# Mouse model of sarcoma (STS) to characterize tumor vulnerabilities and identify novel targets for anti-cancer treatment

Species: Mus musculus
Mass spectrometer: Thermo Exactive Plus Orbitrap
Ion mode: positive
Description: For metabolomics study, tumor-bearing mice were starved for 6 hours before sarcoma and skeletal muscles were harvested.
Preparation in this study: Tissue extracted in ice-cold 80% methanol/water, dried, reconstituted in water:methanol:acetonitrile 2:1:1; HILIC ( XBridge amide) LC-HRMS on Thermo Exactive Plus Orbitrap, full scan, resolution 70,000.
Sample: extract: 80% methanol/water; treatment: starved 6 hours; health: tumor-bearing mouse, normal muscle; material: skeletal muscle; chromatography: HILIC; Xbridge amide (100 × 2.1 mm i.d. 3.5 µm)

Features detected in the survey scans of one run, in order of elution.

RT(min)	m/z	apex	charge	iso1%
2.70	788.545	1.2e5	1	39
2.70	651.535	1.2e5	-	-
2.70	625.520	1.1e5	-	-
2.70	812.544	1.0e5	-	-
2.70	834.528	9.2e4	-	-
2.70	86.060	7.2e4	-	-
2.70	99.580	5.8e4	-	-
2.70	664.419	4.2e4	-	-
2.70	814.559	3.2e4	-	-
2.72	256.176	5.1e5	-	-
2.72	384.311	3.2e5	1	27
2.72	440.337	3.0e5	1	32
2.72	808.512	1.2e5	-	-
2.72	133.086	1.1e5	-	-
2.72	217.105	5.6e4	-	-
2.72	569.393	5.3e4	-	-
2.72	730.574	2.6e4	-	-
2.74	526.314	1.3e5	-	-
2.74	814.688	9.7e4	1	48
2.74	98.975	8.8e4	-	-
2.74	261.131	8.6e4	-	-
2.74	305.158	5.1e4	-	-
2.74	621.333	4.3e4	-	-
2.76	580.361	4.0e5	1	31
2.76	388.254	2.7e5	1	20
2.76	506.361	2.0e5	1	28
2.76	438.321	1.9e5	1	38
2.76	327.202	1.5e5	-	-
2.76	338.050	1.3e5	-	-
2.76	636.388	1.3e5	-	-
2.76	286.181	1.0e5	-	-
2.76	461.410	8.9e4	-	-
2.76	524.299	7.9e4	-	-
2.76	93.077	7.3e4	-	-
2.76	336.054	6.7e4	-	-
2.76	527.404	6.2e4	-	-
2.76	140.002	5.5e4	-	-
2.76	572.371	5.2e4	-	-
2.76	134.081	4.6e4	-	-
2.76	719.059	4.2e4	-	-
2.76	285.047	3.9e4	-	-
2.76	615.455	3.8e4	-	-
2.76	177.112	3.7e4	-	-
2.76	115.958	3.6e4	-	-
2.76	442.060	3.2e4	-	-
2.76	450.049	3.1e4	-	-
2.76	189.040	2.7e4	-	-
2.78	243.685	4.9e5	2	18
2.78	456.406	4.8e5	1	32
2.78	79.021	3.4e5	-	-
2.78	176.038	1.9e5	-	-
2.78	151.097	1.7e5	-	-
2.78	482.421	1.6e5	1	37
2.78	414.322	1.5e5	-	-
2.78	432.281	1.3e5	-	-
2.78	508.377	1.0e5	1	35
2.78	392.279	9.9e4	-	-
2.78	126.022	9.5e4	-	-
2.78	132.077	9.0e4	-	-
2.78	637.469	5.9e4	2	40
2.78	190.054	5.7e4	-	-
2.78	668.452	5.3e4	-	-
2.78	571.430	4.6e4	2	64
2.78	435.395	4.4e4	-	-
2.78	92.573	4.2e4	-	-
2.78	342.045	4.2e4	-	-
2.78	391.054	3.8e4	-	-
2.78	393.051	3.7e4	-	-
2.78	72.081	3.6e4	-	-
2.78	80.948	3.4e4	-	-
2.78	240.072	3.2e4	-	-
2.78	725.397	2.9e4	-	-
2.78	209.165	2.8e4	-	-
2.78	287.044	2.4e4	-	-
2.78	707.076	2.1e4	-	-
2.80	358.296	5.0e5	1	24
2.80	412.306	1.1e5	1	30
2.80	476.307	9.2e4	-	-
2.80	530.325	6.1e4	-	-
2.80	566.346	5.9e4	-	-
2.80	189.124	4.4e4	-	-
2.80	549.416	4.3e4	-	-
2.80	697.366	4.1e4	-	-
2.80	256.264	2.1e4	-	-
2.82	343.296	3.4e5	1	21
2.82	86.096	3.1e5	-	-
2.82	121.040	1.5e5	-	-
2.82	528.309	1.1e5	1	35
2.82	548.276	1.1e5	-	-
2.82	185.129	6.7e4	-	-
2.82	240.232	5.0e4	-	-
2.82	593.443	4.5e4	2	79
2.82	505.391	4.0e4	-	-
2.82	242.087	3.9e4	-	-
2.82	279.171	3.1e4	-	-
2.82	504.345	2.6e4	-	-
2.82	163.133	2.3e4	-	-
2.82	148.040	2.3e4	-	-
2.82	97.076	1.9e4	-	-
2.84	486.296	1.1e5	-	-
